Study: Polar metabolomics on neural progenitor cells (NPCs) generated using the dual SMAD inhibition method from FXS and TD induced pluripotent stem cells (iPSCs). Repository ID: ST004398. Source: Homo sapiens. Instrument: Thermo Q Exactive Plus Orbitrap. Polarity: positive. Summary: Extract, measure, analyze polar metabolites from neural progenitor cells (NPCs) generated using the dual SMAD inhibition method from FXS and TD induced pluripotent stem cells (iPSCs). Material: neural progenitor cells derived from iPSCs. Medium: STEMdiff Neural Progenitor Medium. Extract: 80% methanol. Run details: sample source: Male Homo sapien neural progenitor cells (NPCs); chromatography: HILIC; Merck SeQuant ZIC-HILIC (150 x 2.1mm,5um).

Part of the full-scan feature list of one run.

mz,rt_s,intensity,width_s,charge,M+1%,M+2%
572.187,525,7.2e5,7,-,-,-
550.205,526,2.3e6,11,1,20,-
184.107,526,8.8e5,13,-,-,-
378.124,526,8.6e5,13,2,46,-
184.042,526,7.6e5,7,-,-,-
184.080,528,5.9e6,13,-,-,-
162.076,528,2.7e6,11,-,-,-
582.210,528,7.2e5,13,-,-,-
134.045,529,5.3e6,14,1,5,-
389.121,529,2.5e6,16,-,-,-
144.066,529,1.2e6,10,-,-,-
88.040,529,9.1e5,18,-,-,-
86.097,530,2.3e6,8,-,-,-
88.076,532,2.8e6,6,-,-,-
123.040,537,1.1e6,34,-,-,-
428.036,539,1.4e6,13,1,19,-
310.113,539,1.1e6,13,1,12,-
130.159,542,2.2e6,27,-,-,-
395.109,542,1.7e6,10,1,11,-
489.114,542,1.3e6,10,1,17,-
423.078,543,2.4e6,9,1,8,-
113.108,543,2.2e6,10,-,-,-
115.123,543,9.4e5,89,-,-,-
216.014,543,7.0e5,13,-,-,-
212.043,545,2.6e7,10,1,4,1
245.113,545,1.3e6,13,1,12,-
234.025,545,7.6e5,13,-,-,-
608.089,546,3.2e6,13,1,20,5
86.097,546,1.5e6,11,-,-,-
138.055,546,1.5e6,11,1,11,-
114.066,546,8.7e5,24,-,-,-
192.032,547,4.6e6,13,1,7,4
204.087,547,3.7e6,11,1,8,-
146.027,547,1.3e6,14,1,7,-
630.071,547,7.1e5,16,1,21,-
282.118,549,7.6e5,11,1,15,-
100.112,550,8.7e5,65,-,-,-
74.097,552,4.5e6,61,-,-,-
123.041,553,1.2e6,9,-,-,-
88.076,555,2.8e6,26,-,-,-
115.123,555,9.2e5,13,-,-,-
231.097,556,1.2e6,13,1,9,-
330.073,556,9.6e5,11,1,10,-
156.077,557,7.4e6,17,1,7,-
164.008,560,1.9e6,11,-,-,-
305.027,560,1.2e6,9,-,-,-
283.045,562,3.6e6,9,1,5,-
142.026,563,1.2e7,13,1,2,1
459.902,569,1.4e6,10,1,5,-
88.076,570,2.9e6,20,-,-,-
104.107,570,2.1e6,13,-,-,-
74.097,572,5.0e6,11,-,-,-
416.860,572,2.4e6,13,1,5,3
336.894,572,1.2e6,16,1,5,-
438.842,572,8.6e5,17,1,8,-
335.074,573,8.6e5,10,1,9,-
268.103,576,8.3e5,16,1,11,-
104.107,579,8.9e6,6,-,-,-
223.075,580,3.2e6,13,1,8,4
74.097,582,5.3e6,14,-,-,-
115.123,582,1.2e6,30,-,-,-
389.132,583,7.1e5,11,1,14,-
88.076,585,3.0e6,7,-,-,-
447.067,585,1.1e6,11,1,12,-
324.059,585,8.3e5,10,1,9,-
131.118,586,5.8e6,20,1,7,-
310.113,586,2.2e6,11,1,13,-
156.077,586,1.8e6,17,-,-,-
114.092,587,2.2e6,24,1,7,-
104.107,589,3.5e7,7,-,-,-
198.027,593,4.2e6,10,1,3,-
105.111,593,2.2e6,17,1,3,-
508.003,596,8.9e6,13,1,12,3
88.076,596,3.0e6,11,-,-,-
529.970,596,1.6e6,13,1,25,18
584.089,596,1.2e6,13,1,16,-
136.062,596,1.1e6,39,1,5,-
570.999,596,8.2e5,13,1,28,17
405.009,597,3.2e6,13,1,9,3
422.036,597,1.7e6,13,1,10,-
291.130,602,4.3e6,10,1,12,2
88.076,602,3.0e6,10,-,-,-
265.112,606,6.0e6,36,1,13,4
122.071,606,1.6e6,36,-,-,-
205.155,607,8.2e5,14,1,10,-
283.019,610,7.1e5,10,-,-,-
305.098,616,3.3e7,11,1,11,2
350.155,617,2.6e7,13,1,14,2
148.060,617,1.0e7,11,1,5,1
327.080,617,8.2e6,11,1,12,2
631.170,617,2.6e6,9,1,26,6
130.050,617,2.5e6,24,-,-,-
84.045,617,1.5e6,16,1,5,-
343.054,617,1.4e6,13,1,16,6
287.087,617,9.9e5,10,1,16,-
74.061,619,7.5e5,50,-,-,-
74.097,623,5.1e6,33,-,-,-
242.642,627,9.2e5,16,2,24,-
336.140,627,8.3e5,10,1,15,-
709.934,629,7.8e5,19,-,-,-
175.144,630,6.7e5,17,1,8,-
74.097,632,4.9e6,17,-,-,-
156.077,635,2.3e6,39,-,-,-
142.948,635,7.5e5,24,-,-,-
238.038,636,7.2e5,9,1,7,-
203.150,640,2.3e6,17,1,9,-
156.077,643,2.4e6,10,-,-,-
110.072,643,7.1e5,138,-,-,-
635.142,645,2.1e6,12,1,22,9
613.159,646,1.3e7,12,1,23,9
74.097,646,5.5e6,12,-,-,-
307.083,646,2.3e6,12,2,23,-
263.087,650,7.6e5,13,1,9,-
249.072,652,2.3e6,12,1,9,-
484.976,656,1.3e6,13,1,11,3
502.002,656,8.6e5,13,1,11,-
88.076,659,3.1e6,68,-,-,-
100.112,661,1.2e6,171,-,-,-
215.016,662,1.1e6,12,1,7,-
322.993,668,2.5e6,14,1,7,2
362.985,668,1.1e6,17,1,7,-
341.003,668,9.0e5,14,1,8,-
74.097,679,5.7e6,36,-,-,-
88.076,679,3.3e6,30,-,-,-
115.123,681,1.2e6,152,-,-,-
306.093,682,8.6e5,10,1,12,-
74.097,684,5.4e6,9,-,-,-
189.160,685,4.6e6,17,1,10,-
133.097,694,9.7e5,19,1,5,-
74.097,698,5.9e6,13,-,-,-
74.097,710,5.5e6,9,-,-,-
74.097,727,5.0e6,9,-,-,-
111.092,731,1.1e6,212,-,-,-
88.076,733,3.1e6,22,-,-,-
131.086,734,1.4e6,270,-,-,-
100.112,737,9.6e5,9,-,-,-
72.081,738,1.8e6,7,-,-,-
138.074,740,8.7e6,14,-,-,-
325.160,741,1.2e6,23,-,-,-
137.071,743,1.2e8,24,1,0,-
251.160,743,1.8e6,20,-,-,-
130.086,743,8.4e5,6,-,-,-
123.041,744,1.7e6,137,-,-,-
74.097,745,6.0e6,7,-,-,-
115.123,745,1.1e6,7,-,-,-
137.076,745,9.5e5,21,-,-,-
114.092,745,8.6e5,10,-,-,-
138.074,747,9.1e6,19,1,3,-
88.076,747,2.9e6,9,-,-,-
137.075,747,8.9e5,20,-,-,-
87.092,747,7.4e5,160,-,-,-
100.112,750,9.1e5,16,-,-,-
115.123,751,1.2e6,6,-,-,-
74.061,754,7.1e5,31,-,-,-
322.077,755,3.4e7,11,1,12,2
367.134,755,1.9e7,10,1,14,2
344.058,755,1.6e7,11,1,12,2
665.128,755,4.1e6,9,1,23,6
304.066,755,3.0e6,10,1,12,-
360.032,755,2.3e6,13,1,12,7
276.071,755,9.8e5,11,1,11,-
114.092,755,8.6e5,9,-,-,-
286.056,755,8.2e5,10,1,15,-
468.182,757,9.3e5,11,1,21,-
147.113,760,1.5e7,20,1,7,1
88.076,760,3.3e6,11,-,-,-
246.181,760,3.2e6,20,-,-,-
130.086,761,7.7e6,20,1,6,-
84.081,761,2.6e6,20,1,5,-
100.112,765,8.8e5,11,-,-,-
239.106,773,7.1e5,9,-,-,-
100.112,776,8.6e5,7,-,-,-
130.086,778,1.1e6,14,-,-,-
74.097,780,6.4e6,7,-,-,-
88.076,780,3.4e6,20,-,-,-
115.123,780,1.2e6,30,-,-,-
100.112,783,9.8e5,14,-,-,-
88.076,787,3.3e6,9,-,-,-
197.101,787,1.4e6,23,1,8,-
175.119,788,8.5e7,30,1,7,-
176.116,791,1.2e6,32,1,8,-
219.109,791,7.7e5,23,-,-,-
88.076,798,3.3e6,14,-,-,-
74.097,800,7.1e6,19,-,-,-
137.071,804,1.4e6,17,-,-,-
88.076,807,3.2e6,9,-,-,-
100.112,808,9.2e5,14,-,-,-
74.097,819,6.7e6,23,-,-,-
74.097,847,7.1e6,9,-,-,-
74.097,850,7.3e6,7,-,-,-
74.097,858,7.4e6,13,-,-,-
88.076,858,3.4e6,32,-,-,-
113.108,858,3.1e6,417,-,-,-
88.076,868,3.3e6,10,-,-,-
74.097,878,6.0e6,7,-,-,-
88.076,886,3.3e6,14,-,-,-
74.097,888,6.9e6,27,-,-,-
239.106,892,9.3e5,7,-,-,-
88.076,896,3.4e6,16,-,-,-
74.097,918,6.6e6,12,-,-,-
171.149,931,5.7e6,36,-,-,-
74.097,933,7.3e6,46,-,-,-
74.097,937,5.8e6,9,-,-,-
123.055,947,5.1e6,434,-,-,-
74.097,948,5.4e6,10,-,-,-
74.097,984,6.8e6,13,-,-,-
